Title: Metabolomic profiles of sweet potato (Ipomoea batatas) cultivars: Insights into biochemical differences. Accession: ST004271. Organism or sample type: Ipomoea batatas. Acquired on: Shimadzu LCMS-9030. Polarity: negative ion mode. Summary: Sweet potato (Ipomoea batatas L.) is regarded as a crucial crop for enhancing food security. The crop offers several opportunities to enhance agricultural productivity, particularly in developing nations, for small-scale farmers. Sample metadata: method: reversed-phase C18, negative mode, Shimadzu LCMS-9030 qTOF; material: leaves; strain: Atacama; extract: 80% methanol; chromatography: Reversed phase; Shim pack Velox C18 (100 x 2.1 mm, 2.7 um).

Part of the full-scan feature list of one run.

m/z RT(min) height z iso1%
723.275 6.27 4.5e3 - -
743.346 6.27 3.8e3 1 47
723.065 6.27 3.8e3 1 39
676.240 6.27 2.5e3 - -
722.904 6.27 2.3e3 - -
724.986 6.27 2.0e3 - -
715.653 6.27 1.5e3 2 100
724.133 6.27 1.4e3 1 66
677.040 6.27 1.3e3 - -
715.122 6.27 1.3e3 - -
724.611 6.27 1.2e3 - -
725.899 6.27 1.1e3 - -
758.347 6.27 2.4e3 - -
718.115 6.27 1.4e3 - -
725.536 6.27 1.3e3 - -
718.255 6.27 1.3e3 - -
725.965 6.27 1.2e3 - -
719.354 6.27 1.2e3 1 63
713.091 6.27 1.1e3 - -
724.452 6.28 2.1e3 2 69
721.057 6.28 1.7e3 - -
759.288 6.28 1.6e3 - -
716.500 6.28 1.6e3 - -
715.826 6.28 1.3e3 - -
724.423 6.28 1.3e3 - -
679.372 6.28 1.6e3 - -
718.568 6.28 1.4e3 - -
725.324 6.28 1.3e3 - -
773.289 6.28 1.1e3 - -
716.855 6.28 1.1e3 2 108
677.006 6.28 1.1e3 - -
723.312 6.29 4.0e3 - -
721.212 6.29 3.2e3 - -
766.396 6.29 2.0e3 - -
277.154 6.29 1.8e3 - -
676.213 6.29 1.7e3 - -
716.548 6.29 1.5e3 - -
715.148 6.29 1.4e3 - -
720.657 6.29 1.2e3 - -
787.351 6.29 4.9e3 - -
